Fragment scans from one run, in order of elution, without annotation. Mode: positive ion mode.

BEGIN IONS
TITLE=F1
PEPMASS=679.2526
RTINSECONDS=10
337.1039 53
338.1069 11
365.1364 100
366.1400 24
367.1438 3
391.0873 3
485.0659 2
622.0256 2
END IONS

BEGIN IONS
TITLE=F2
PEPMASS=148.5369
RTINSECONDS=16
77.0398 21
95.0499 27
105.0353 100
106.0393 10
108.9923 4
END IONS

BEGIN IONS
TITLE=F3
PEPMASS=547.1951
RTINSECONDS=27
233.0785 22
234.0811 2
337.1054 100
338.1084 22
END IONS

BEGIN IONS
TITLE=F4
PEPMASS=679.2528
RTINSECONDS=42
337.1044 55
338.1062 7
365.0710 4
365.1361 100
366.0839 2
366.1377 22
367.1450 4
END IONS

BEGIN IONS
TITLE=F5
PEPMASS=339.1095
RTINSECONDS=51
105.0354 22
149.0124 4
163.0759 15
337.1043 100
339.1077 4
END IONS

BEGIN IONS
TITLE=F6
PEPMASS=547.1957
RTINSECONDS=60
233.0784 21
337.1050 100
338.1090 27
339.1094 4
END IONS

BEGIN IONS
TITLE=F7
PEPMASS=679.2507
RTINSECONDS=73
337.1044 53
338.1077 14
365.1358 100
366.1381 25
367.1395 4
391.0847 4
END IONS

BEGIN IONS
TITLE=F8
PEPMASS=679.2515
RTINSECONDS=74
337.1045 44
338.1122 12
365.1361 100
366.1395 19
367.1409 3
391.0892 2
END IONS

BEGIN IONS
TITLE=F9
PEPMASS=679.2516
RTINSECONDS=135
337.0645 4
337.1038 50
338.1066 10
365.1371 100
366.1411 19
367.1417 2
391.0872 4
END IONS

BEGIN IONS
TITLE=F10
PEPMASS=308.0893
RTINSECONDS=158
93.0343 19
96.0692 15
108.0439 12
120.0441 63
122.0725 14
123.0793 57
124.0875 100
136.0395 29
148.0508 52
184.0063 45
186.0339 12
204.0433 64
213.1135 21
241.1078 55
END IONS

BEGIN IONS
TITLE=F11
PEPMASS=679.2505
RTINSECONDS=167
337.1048 56
338.1079 13
365.1367 100
366.1394 22
367.1443 3
391.0814 2
622.0329 3
END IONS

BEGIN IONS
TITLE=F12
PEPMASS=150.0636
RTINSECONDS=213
77.0394 24
95.0497 33
105.0072 4
105.0362 100
106.0393 11
END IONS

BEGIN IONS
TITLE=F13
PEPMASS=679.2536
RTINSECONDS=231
311.0780 2
333.0633 7
334.0666 3
337.1051 47
338.1064 8
365.1364 100
366.1378 25
367.1397 3
END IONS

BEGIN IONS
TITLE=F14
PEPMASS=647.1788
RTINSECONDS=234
149.0593 2
333.0633 33
334.0653 6
335.0627 2
337.1049 100
338.1084 11
END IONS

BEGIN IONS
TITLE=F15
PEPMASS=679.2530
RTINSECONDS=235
337.0460 2
337.1050 51
338.1044 11
365.1351 100
366.1400 26
367.1417 2
391.0900 3
END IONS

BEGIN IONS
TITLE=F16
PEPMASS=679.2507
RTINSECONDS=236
337.1063 68
338.1077 14
365.1360 100
366.1380 22
367.1462 4
391.0862 2
END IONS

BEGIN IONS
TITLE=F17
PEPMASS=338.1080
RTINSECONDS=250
105.0334 25
131.0031 25
149.0617 28
151.0080 20
167.0226 19
197.0108 42
215.0222 50
331.2110 19
338.1085 100
END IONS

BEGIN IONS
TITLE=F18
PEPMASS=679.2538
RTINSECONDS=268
337.1054 51
338.1087 11
365.1364 100
366.1398 17
367.1384 2
391.0887 3
END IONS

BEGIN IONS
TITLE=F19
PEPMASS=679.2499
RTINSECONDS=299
337.0650 4
337.1041 58
338.1072 13
339.1122 2
365.1369 100
366.1397 18
367.1490 2
391.0889 2
END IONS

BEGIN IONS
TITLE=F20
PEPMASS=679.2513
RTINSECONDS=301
243.0986 2
337.1045 46
338.1098 11
365.0760 3
365.1363 100
366.1399 20
367.1384 3
391.0814 2
END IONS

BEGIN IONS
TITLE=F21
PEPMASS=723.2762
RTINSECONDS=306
337.1037 12
338.1053 3
409.1625 100
410.1631 24
411.1701 5
END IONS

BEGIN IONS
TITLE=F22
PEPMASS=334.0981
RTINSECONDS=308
105.0341 31
149.0601 100
150.0635 13
178.9996 2
197.0150 2
215.0229 6
END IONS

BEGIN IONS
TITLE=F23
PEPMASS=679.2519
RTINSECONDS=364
337.1053 51
338.1098 11
365.1356 100
366.1397 23
367.1407 4
391.0867 2
END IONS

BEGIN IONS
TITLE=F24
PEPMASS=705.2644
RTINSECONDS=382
184.0750 3
337.1046 21
338.1072 3
365.1359 17
366.1412 3
391.0821 2
391.1525 100
392.1545 21
393.1600 6
407.0552 6
END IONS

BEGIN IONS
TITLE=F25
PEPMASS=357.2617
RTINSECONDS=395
105.0336 9
163.0755 11
215.0199 4
355.2819 5
357.2634 100
END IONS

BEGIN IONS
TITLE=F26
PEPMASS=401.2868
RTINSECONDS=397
105.0362 3
115.9585 5
133.9712 6
149.0598 15
179.0004 3
197.0144 7
215.0224 8
247.9265 3
267.0549 3
285.0645 2
371.0841 2
389.0948 3
399.3075 4
401.2881 100
END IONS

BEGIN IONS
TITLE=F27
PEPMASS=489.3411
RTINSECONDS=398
149.0581 7
215.0205 13
285.0661 7
391.0838 5
419.1780 18
420.1786 6
437.1901 17
489.3395 100
END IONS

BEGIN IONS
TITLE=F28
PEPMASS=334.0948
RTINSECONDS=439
105.0333 34
106.0386 4
149.0606 100
150.0624 8
160.9939 4
179.0035 4
197.0130 4
215.0252 6
END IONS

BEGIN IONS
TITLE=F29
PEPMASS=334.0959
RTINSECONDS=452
105.0350 31
149.0604 100
150.0645 8
184.8818 5
215.0189 9
240.2683 5
332.3308 5
END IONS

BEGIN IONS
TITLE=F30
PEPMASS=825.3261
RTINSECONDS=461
337.1053 14
338.1067 3
511.2088 100
512.2125 34
513.2140 6
END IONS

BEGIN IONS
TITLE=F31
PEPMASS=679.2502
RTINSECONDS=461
194.1161 3
337.1042 50
338.1072 9
365.0434 2
365.1365 100
366.1387 23
511.2102 3
677.4756 4
END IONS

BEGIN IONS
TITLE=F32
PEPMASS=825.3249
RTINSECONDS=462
337.1044 13
338.1075 2
511.2091 100
512.2126 34
513.2147 7
END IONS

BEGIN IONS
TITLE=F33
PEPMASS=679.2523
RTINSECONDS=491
184.0700 2
337.1060 49
338.1073 8
365.1364 100
366.1404 21
367.1458 2
END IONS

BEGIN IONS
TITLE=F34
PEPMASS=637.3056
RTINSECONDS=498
147.1173 7
239.0468 3
295.1087 2
337.0234 24
338.0273 3
393.0862 33
394.0888 5
469.1182 5
525.1801 32
526.1819 8
581.2426 100
582.2459 34
583.2483 7
637.3056 40
END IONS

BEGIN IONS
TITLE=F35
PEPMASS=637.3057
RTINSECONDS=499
147.1174 8
239.0471 4
337.0239 28
338.0272 3
393.0868 39
394.0895 7
469.1190 5
525.1802 32
526.1832 9
527.1849 2
581.2430 100
582.2468 32
583.2497 7
637.3058 36
END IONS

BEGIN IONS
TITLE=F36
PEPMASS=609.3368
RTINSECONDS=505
337.1028 6
365.1385 4
607.3300 3
609.3389 100
END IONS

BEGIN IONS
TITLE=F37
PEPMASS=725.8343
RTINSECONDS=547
337.1012 9
371.2434 4
380.2498 6
409.2662 10
438.2871 8
447.2922 4
467.8095 5
496.3261 4
542.4964 6
543.4918 4
554.3761 5
621.4223 5
666.4884 6
725.8348 100
END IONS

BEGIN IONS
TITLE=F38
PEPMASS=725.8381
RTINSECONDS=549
331.2120 5
337.1022 5
380.2453 7
389.2506 6
409.2710 7
438.2906 8
447.2959 5
467.3102 5
505.3381 5
525.3474 5
542.4870 5
666.4835 7
679.4637 7
725.8345 100
END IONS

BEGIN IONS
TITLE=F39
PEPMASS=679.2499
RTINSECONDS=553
282.2799 2
337.1048 47
338.1057 13
365.1360 100
366.1386 27
367.1455 2
END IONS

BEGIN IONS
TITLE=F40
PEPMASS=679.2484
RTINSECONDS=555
264.2672 2
282.2829 3
337.1047 54
338.1086 7
365.1362 100
366.0838 2
366.1383 20
367.1378 3
END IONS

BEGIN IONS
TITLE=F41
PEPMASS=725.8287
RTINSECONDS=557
117.0915 6
184.0756 4
337.1035 13
380.2457 7
389.2545 5
409.2717 5
438.2869 8
447.2962 9
467.3112 5
496.3350 7
496.8369 5
505.3354 5
563.3838 5
725.8336 100
END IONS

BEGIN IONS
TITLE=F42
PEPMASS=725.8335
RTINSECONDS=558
117.0921 7
337.1045 10
371.2371 4
380.2476 5
389.2527 7
438.2908 6
447.2903 5
467.3165 6
496.3321 5
505.3367 5
563.3789 5
621.4191 5
679.4554 4
725.8333 100
END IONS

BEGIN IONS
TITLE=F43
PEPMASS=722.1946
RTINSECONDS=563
117.0919 63
371.2382 63
380.2478 57
409.2680 93
409.7693 62
438.2839 100
438.7897 76
447.2886 81
467.3104 83
467.8145 60
496.3307 92
505.3337 57
525.3550 72
621.4175 58
END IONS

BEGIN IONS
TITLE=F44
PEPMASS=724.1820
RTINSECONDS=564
117.0914 86
175.1331 72
351.2221 46
380.2511 49
389.2522 58
409.2694 100
438.2892 69
447.2937 67
467.3044 98
496.3353 49
505.3372 68
563.3768 52
621.4171 61
679.4623 45
END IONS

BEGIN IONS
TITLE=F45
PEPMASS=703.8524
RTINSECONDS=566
115.0738 5
117.0910 18
124.9995 3
157.1233 4
175.1330 13
184.0726 100
185.0752 5
233.1741 3
299.0601 3
337.1053 5
365.1353 26
366.1429 5
563.5036 2
END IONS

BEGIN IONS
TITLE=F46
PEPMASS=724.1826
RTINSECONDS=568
175.1326 58
186.1236 56
380.2477 59
389.2516 62
409.2660 74
438.2888 98
447.2951 68
467.3087 100
496.8375 48
505.3306 53
525.3495 55
563.3662 50
621.4219 68
679.4597 65
END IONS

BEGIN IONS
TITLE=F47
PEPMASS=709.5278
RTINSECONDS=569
99.0809 18
108.0857 41
115.0760 16
117.0912 48
137.1069 35
157.1204 15
175.1326 39
184.0725 30
233.1749 22
365.1360 100
366.1400 19
389.2552 14
447.2929 13
621.4158 19
END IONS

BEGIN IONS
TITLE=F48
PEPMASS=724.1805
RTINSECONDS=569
117.0907 63
380.2480 53
389.2472 41
409.2725 78
409.7692 56
438.2874 80
447.2959 76
467.3061 100
496.3253 61
505.3320 82
525.3405 43
563.3768 68
621.4189 42
679.4580 64
END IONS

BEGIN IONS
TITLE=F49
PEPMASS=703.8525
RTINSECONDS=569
87.0452 6
99.0806 13
108.0865 11
115.0751 7
117.0913 18
157.1197 5
175.1316 13
176.1330 4
184.0738 100
185.0743 9
233.1741 7
337.1055 6
365.1362 34
701.5607 3
END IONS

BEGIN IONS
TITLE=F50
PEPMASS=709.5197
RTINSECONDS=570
87.0464 11
99.0814 15
108.0867 30
115.0764 12
117.0909 33
157.1238 13
166.1286 19
175.1342 35
184.0722 30
233.1768 18
365.1337 100
366.1414 17
447.2946 14
621.4229 11
END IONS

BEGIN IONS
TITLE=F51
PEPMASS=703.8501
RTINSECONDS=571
87.0457 4
99.0799 4
108.0861 4
115.0753 6
117.0911 19
118.0933 4
157.1226 5
175.1347 11
184.0732 100
185.0768 6
233.1759 4
337.1062 8
365.1349 37
366.1404 9
END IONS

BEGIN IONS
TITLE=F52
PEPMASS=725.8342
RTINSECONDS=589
157.1203 5
175.1332 5
186.1244 4
389.2497 4
409.2662 7
409.7692 4
438.2855 7
438.7939 4
447.2903 4
467.3156 6
467.8119 4
496.3301 6
679.4694 4
725.8343 100
END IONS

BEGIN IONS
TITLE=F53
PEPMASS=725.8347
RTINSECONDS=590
117.0914 7
175.1343 5
389.2495 6
409.2697 8
438.2927 7
447.2943 8
467.3134 8
467.8128 5
496.3261 6
505.3339 5
525.3456 6
621.4182 7
679.4602 5
725.8328 100
END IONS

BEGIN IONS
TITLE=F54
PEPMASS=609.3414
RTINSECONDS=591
609.3406 100
END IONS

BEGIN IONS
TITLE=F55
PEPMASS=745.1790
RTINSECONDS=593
115.0762 6
157.1221 7
175.1311 7
337.1001 7
380.2451 6
409.2677 7
447.2906 7
496.3285 8
505.3368 6
525.3533 6
525.8472 6
554.3809 9
737.5038 8
745.1815 100
END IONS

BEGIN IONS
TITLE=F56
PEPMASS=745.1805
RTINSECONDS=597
117.0903 10
337.1072 8
351.2248 8
380.2465 10
389.2532 5
438.2952 9
447.2959 9
467.3088 13
496.3325 6
525.3542 8
554.3754 5
621.4155 6
737.4912 5
745.1812 100
END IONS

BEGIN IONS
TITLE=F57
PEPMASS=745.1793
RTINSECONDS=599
117.0917 6
175.1341 6
337.1018 4
380.2449 6
389.2518 5
409.2662 7
438.2878 12
467.3112 7
496.3326 8
505.3326 4
525.8538 5
679.4664 6
737.4981 6
745.1813 100
END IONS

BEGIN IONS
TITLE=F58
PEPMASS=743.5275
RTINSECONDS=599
117.0914 51
371.2424 51
389.2521 49
409.2703 71
438.2897 66
447.2963 52
467.3126 64
467.8105 53
496.3286 51
525.3411 50
563.3762 61
621.4191 48
679.4595 49
737.5081 100
END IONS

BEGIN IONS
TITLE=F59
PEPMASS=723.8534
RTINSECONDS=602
99.0786 34
115.0745 31
117.0910 100
137.1097 26
157.1232 29
166.1275 30
175.1335 78
186.1264 32
233.1749 29
337.1054 46
438.2898 29
467.3044 35
505.3290 33
563.3845 25
END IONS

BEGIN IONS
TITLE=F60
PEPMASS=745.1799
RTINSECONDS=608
117.0913 5
380.2487 5
389.2503 6
409.2682 7
438.2857 6
447.2946 7
467.3095 6
496.3281 6
505.3337 5
525.3542 7
563.3795 5
679.4605 6
737.5013 6
745.1803 100
END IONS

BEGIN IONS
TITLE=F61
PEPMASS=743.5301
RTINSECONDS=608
117.0912 80
175.1317 57
380.2456 50
389.2495 51
409.2682 68
438.2907 70
447.2932 95
467.3113 100
496.3278 72
505.3354 48
563.3774 45
621.4156 48
679.4598 46
737.5060 61
END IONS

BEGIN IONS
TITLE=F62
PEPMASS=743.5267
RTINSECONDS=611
117.0903 91
175.1325 69
186.1243 69
380.2475 75
438.2867 89
438.7878 66
447.2922 96
467.3095 79
467.8109 72
496.3308 92
505.3330 100
563.3746 81
679.4631 84
737.5029 90
END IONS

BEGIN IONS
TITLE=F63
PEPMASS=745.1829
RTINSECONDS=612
117.0911 6
380.2438 6
389.2543 5
409.2660 5
438.2837 7
447.2933 6
467.3059 8
496.3321 7
505.3337 5
525.3497 5
621.4192 6
679.4515 5
737.5056 6
745.1808 100
END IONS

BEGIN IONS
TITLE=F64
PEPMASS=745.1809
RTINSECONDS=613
117.0916 7
175.1342 4
389.2527 5
409.2671 8
438.2901 9
447.2938 7
467.3105 8
467.8069 4
496.3263 5
496.8328 5
525.3465 6
621.4187 5
737.4986 6
745.1821 100
END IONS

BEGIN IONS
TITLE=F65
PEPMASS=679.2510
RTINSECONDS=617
243.0944 2
337.0533 2
337.1054 59
338.1081 13
365.1364 100
366.1378 23
367.1464 3
664.6324 2
END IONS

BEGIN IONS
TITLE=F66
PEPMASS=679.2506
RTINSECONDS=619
262.2570 3
280.2615 2
337.1051 58
338.1070 11
339.1087 2
365.1358 100
366.1378 24
367.1440 6
END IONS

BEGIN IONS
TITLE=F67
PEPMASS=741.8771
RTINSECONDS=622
117.0914 62
175.1333 56
380.2436 60
389.2525 58
409.2666 70
438.2849 100
438.7875 55
447.2935 58
467.3105 88
467.8132 56
496.3314 73
505.3310 53
525.3555 60
563.3768 55
END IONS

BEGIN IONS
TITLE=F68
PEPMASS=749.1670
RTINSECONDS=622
99.0825 3
117.0909 2
174.0744 3
175.1334 3
203.0963 3
621.4197 3
737.4913 4
745.1799 12
745.5151 100
745.7552 3
745.8502 61
746.0912 3
746.1819 28
746.5148 9
END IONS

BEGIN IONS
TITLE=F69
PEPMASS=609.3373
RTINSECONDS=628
609.2524 5
609.3408 100
609.7570 5
END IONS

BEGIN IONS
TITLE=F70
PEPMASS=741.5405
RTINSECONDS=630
117.0917 86
157.1035 69
175.1338 52
380.2480 84
409.2715 100
438.2897 90
438.7888 76
467.3108 63
467.8055 66
496.3257 72
505.3331 54
525.3540 70
563.3748 71
621.4164 61
END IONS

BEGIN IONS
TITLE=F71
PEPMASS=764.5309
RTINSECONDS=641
117.0925 8
157.1063 6
331.2080 6
409.7693 7
438.2912 12
447.2922 10
496.3332 12
496.8277 6
505.3390 10
525.3551 7
563.3762 7
583.3987 6
737.5094 18
764.5278 100
END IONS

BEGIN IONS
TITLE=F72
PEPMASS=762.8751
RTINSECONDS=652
117.0919 58
175.1338 64
233.1765 60
389.2514 69
409.2668 76
438.2843 71
447.2938 100
467.3105 61
496.3289 82
496.8319 57
525.3514 70
563.3781 94
679.4592 71
737.5072 66
END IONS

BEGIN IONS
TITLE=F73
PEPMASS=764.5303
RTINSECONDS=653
117.0915 9
186.1249 6
351.2282 6
380.2474 6
389.2503 7
438.2886 15
447.2934 8
467.3112 11
496.8331 7
505.3339 6
554.3699 8
679.4553 9
737.5057 6
764.5281 100
END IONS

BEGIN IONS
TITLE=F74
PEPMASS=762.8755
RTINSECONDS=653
203.0936 45
380.2463 42
389.2465 44
409.2697 47
438.2862 66
447.2917 42
467.3094 73
467.8139 48
496.3280 100
525.3524 44
525.8591 41
554.3724 44
563.3804 44
679.4580 50
END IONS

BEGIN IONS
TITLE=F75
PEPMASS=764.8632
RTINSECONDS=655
117.0916 9
380.2441 8
389.2524 8
438.2893 14
447.2928 9
467.3086 11
467.8100 10
496.3276 11
525.3548 10
525.8536 9
563.3767 9
679.4589 9
737.4991 10
764.8613 100
END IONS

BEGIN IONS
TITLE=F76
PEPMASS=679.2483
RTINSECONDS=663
115.9678 3
337.1039 43
338.1047 10
365.0825 3
365.1365 100
366.1412 18
END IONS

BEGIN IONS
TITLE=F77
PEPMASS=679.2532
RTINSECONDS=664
243.0997 4
337.1041 51
338.1062 11
365.1365 100
366.0935 4
366.1362 14
367.1438 4
END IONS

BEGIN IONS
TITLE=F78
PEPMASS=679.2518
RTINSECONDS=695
337.1043 40
338.1074 12
365.1355 100
366.1364 18
367.1388 4
END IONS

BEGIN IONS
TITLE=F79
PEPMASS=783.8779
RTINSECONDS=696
117.0929 6
186.1238 8
380.2451 7
389.2495 6
409.2651 14
438.2888 9
467.3130 12
496.3337 6
505.3384 7
525.3510 5
554.3811 5
563.3755 11
679.4646 6
783.8757 100
END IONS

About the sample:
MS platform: maXis
Study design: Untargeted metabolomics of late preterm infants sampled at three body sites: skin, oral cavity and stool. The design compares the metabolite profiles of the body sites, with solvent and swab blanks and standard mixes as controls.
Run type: blank
Method: C18 RP-UPLC maXis Impact positive mode
Tags: SEED, untargeted metabolomics, skin, fecal, oral
